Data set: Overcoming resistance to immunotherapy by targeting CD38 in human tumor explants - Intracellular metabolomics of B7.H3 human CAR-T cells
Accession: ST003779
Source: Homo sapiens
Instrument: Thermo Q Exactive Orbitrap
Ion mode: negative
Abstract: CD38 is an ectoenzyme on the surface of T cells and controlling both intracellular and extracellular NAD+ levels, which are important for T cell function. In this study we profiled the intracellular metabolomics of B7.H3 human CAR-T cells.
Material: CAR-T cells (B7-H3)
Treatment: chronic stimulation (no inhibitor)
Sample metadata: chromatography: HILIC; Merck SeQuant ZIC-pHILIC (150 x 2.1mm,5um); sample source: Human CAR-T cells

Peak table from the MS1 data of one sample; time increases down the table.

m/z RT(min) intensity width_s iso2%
272.943 8.34 1.9e5 5 -
93.034 8.34 1.5e5 71 -
128.983 8.36 8.9e5 20 -
154.998 8.36 7.0e5 19 -
332.042 8.36 5.2e5 21 -
185.056 8.36 3.6e5 10 -
270.945 8.36 2.3e5 6 -
231.031 8.36 2.2e5 8 -
127.975 8.36 2.1e5 19 -
100.988 8.36 1.9e5 20 -
144.975 8.36 1.7e5 9 -
275.021 8.36 1.6e5 10 -
181.071 8.38 1.4e6 12 -
212.056 8.38 9.0e5 16 -
335.062 8.38 5.3e5 13 -
431.030 8.38 3.1e5 10 -
185.006 8.38 2.8e5 7 -
175.013 8.38 2.8e5 21 -
78.919 8.38 1.8e5 5 -
176.056 8.39 2.2e5 6 -
331.077 8.39 2.0e5 9 -
292.055 8.39 2.0e5 8 -
245.042 8.41 8.6e5 12 -
187.022 8.41 3.8e5 8 -
353.070 8.41 3.6e5 6 -
418.995 8.41 3.6e5 12 -
385.024 8.41 3.5e5 8 -
173.013 8.41 2.3e5 7 -
292.072 8.41 2.3e5 5 -
293.068 8.43 9.3e5 14 -
96.977 8.43 6.9e5 88 -
343.033 8.43 6.5e5 8 -
371.028 8.43 5.2e5 9 -
163.047 8.43 2.1e5 12 -
136.891 8.45 1.1e6 8 -
157.011 8.45 9.9e5 7 -
194.996 8.45 3.6e5 14 -
535.051 8.45 3.6e5 8 -
249.042 8.45 3.4e5 10 -
163.030 8.47 1.2e6 14 -
293.049 8.47 1.1e6 22 -
282.060 8.47 4.6e5 10 -
365.012 8.47 3.8e5 10 -
132.867 8.49 1.0e6 17 -
334.991 8.49 6.1e5 14 -
451.069 8.49 5.1e5 7 -
164.836 8.49 4.9e5 10 -
194.985 8.49 4.0e5 10 -
201.801 8.49 3.8e5 5 -
101.004 8.49 3.2e5 10 -
136.863 8.49 3.1e5 15 -
391.000 8.49 3.0e5 8 -
192.988 8.51 1.1e6 9 -
369.012 8.51 1.0e6 13 -
220.983 8.51 9.5e5 12 -
161.026 8.51 8.3e5 13 -
135.070 8.51 7.0e5 9 -
254.077 8.51 6.5e5 14 -
383.026 8.51 6.2e5 13 -
203.019 8.51 2.5e5 7 -
134.865 8.53 8.7e5 9 -
247.026 8.53 6.1e5 9 -
304.047 8.53 5.6e5 13 -
325.058 8.53 5.2e5 10 -
290.056 8.53 4.8e5 17 -
76.763 8.53 3.9e5 10 -
353.052 8.55 1.1e6 7 -
386.089 8.55 9.8e5 7 -
203.036 8.55 8.1e5 13 -
363.073 8.55 5.3e5 9 -
247.062 8.55 4.4e5 17 -
189.004 8.55 3.8e5 13 -
233.047 8.55 3.6e5 14 -
298.020 8.55 3.1e5 6 -
413.036 8.55 2.6e5 5 -
414.084 8.57 7.2e5 7 -
326.072 8.57 4.9e5 6 -
365.053 8.57 4.7e5 17 -
410.024 8.57 4.2e5 15 -
477.068 8.57 3.6e5 7 -
331.066 8.57 3.3e5 8 -
403.035 8.57 2.7e5 13 -
185.009 8.59 1.4e6 10 -
316.980 8.59 1.4e6 7 -
323.042 8.59 1.3e6 10 -
281.050 8.59 1.2e6 8 -
411.021 8.59 1.2e6 7 -
362.986 8.59 1.1e6 14 -
343.051 8.59 1.1e6 8 -
189.021 8.59 9.6e5 13 -
268.017 8.59 6.1e5 17 -
381.048 8.59 6.1e5 6 -
391.068 8.59 5.9e5 9 -
213.051 8.59 5.5e5 7 -
263.040 8.59 5.3e5 8 -
322.046 8.59 4.7e5 12 -
215.067 8.59 4.7e5 14 -
449.073 8.59 4.1e5 15 -
188.024 8.59 3.4e5 6 -
305.032 8.61 1.0e6 10 -
323.079 8.61 6.5e5 9 -
316.035 8.61 6.3e5 10 -
262.056 8.61 5.9e5 7 -
238.006 8.63 1.3e6 15 -
354.067 8.63 1.1e6 7 -
159.029 8.63 1.0e6 21 -
364.069 8.63 9.5e5 7 -
290.068 8.63 7.9e5 8 -
228.009 8.63 7.8e5 18 -
350.041 8.63 7.5e5 21 -
184.985 8.63 7.1e5 10 -
209.030 8.63 5.0e5 14 -
249.991 8.63 4.2e5 13 -
319.047 8.63 4.2e5 10 -
227.067 8.63 4.1e5 13 -
112.999 8.63 3.8e5 21 -
305.952 8.63 3.2e5 6 -
145.031 8.64 1.4e6 9 -
351.073 8.64 1.3e6 10 -
145.001 8.64 1.1e6 7 -
318.063 8.64 1.0e6 9 -
200.019 8.64 8.0e5 9 -
317.062 8.64 6.9e5 13 -
198.021 8.64 5.9e5 7 -
201.965 8.64 4.8e5 7 -
216.051 8.64 4.1e5 14 -
335.089 8.64 4.1e5 8 -
336.057 8.66 1.2e6 6 -
389.064 8.66 1.0e6 6 -
333.026 8.66 7.5e5 13 -
190.044 8.66 7.2e5 14 -
152.883 8.66 5.4e5 16 -
350.077 8.66 5.3e5 7 -
124.988 8.66 4.1e5 21 -
249.061 8.66 4.0e5 12 -
199.024 8.66 3.8e5 23 -
73.029 8.66 3.3e5 12 -
247.994 8.68 1.3e6 12 -
279.071 8.68 1.1e6 23 -
214.012 8.68 8.7e5 9 -
217.082 8.68 6.8e5 10 -
236.077 8.68 6.1e5 7 -
378.048 8.68 5.8e5 10 -
282.993 8.68 5.2e5 12 -
270.797 8.68 5.1e5 12 -
343.979 8.68 4.5e5 12 -
108.902 8.68 4.5e5 20 -
191.032 8.68 3.8e5 10 -
266.803 8.68 3.5e5 15 -
91.740 8.68 3.2e5 16 -
337.041 8.70 1.4e6 8 -
100.040 8.70 1.3e6 16 -
293.012 8.70 1.1e6 13 -
178.975 8.70 9.6e5 10 -
154.998 8.70 9.5e5 30 -
326.965 8.70 9.1e5 12 -
246.056 8.70 8.6e5 24 -
344.042 8.70 7.1e5 7 -
261.072 8.70 6.1e5 14 -
156.030 8.70 5.6e5 12 -
102.019 8.70 4.4e5 18 -
361.021 8.70 3.9e5 6 -
248.077 8.70 3.8e5 24 -
110.899 8.70 3.8e5 20 -
346.058 8.70 3.7e5 9 -
330.051 8.70 3.4e5 13 -
74.024 8.70 3.1e5 17 -
320.062 8.72 1.4e6 20 -
216.031 8.72 1.2e6 9 -
362.041 8.72 1.1e6 13 -
371.986 8.72 9.3e5 10 -
112.988 8.72 7.9e5 10 -
389.052 8.72 7.2e5 12 -
241.046 8.72 7.0e5 18 -
268.800 8.72 6.7e5 18 -
379.032 8.72 6.6e5 7 -
378.084 8.72 4.2e5 7 -
220.054 8.74 6.9e5 20 -
116.035 8.74 6.4e5 12 -
273.072 8.74 6.0e5 24 -
83.014 8.74 5.9e5 20 -
172.025 8.74 5.5e5 18 -
247.045 8.76 8.5e5 28 -
130.957 8.76 5.4e5 24 -
390.036 8.76 4.8e5 8 -
72.943 8.78 1.2e6 12 -
70.946 8.78 8.1e5 10 -
283.958 8.78 7.3e5 15 -
285.955 8.78 6.6e5 14 -
287.911 8.78 4.5e5 9 -
248.054 8.78 2.7e5 10 -
140.975 8.80 4.3e5 9 -
74.940 8.80 3.0e5 9 -
131.035 8.80 2.7e5 21 -
346.878 8.80 2.1e5 5 -
173.026 8.80 1.7e5 5 -
251.003 8.82 1.4e6 10 -
96.922 8.82 8.8e5 14 -
130.889 8.82 7.0e5 9 -
234.930 8.82 6.9e5 9 -
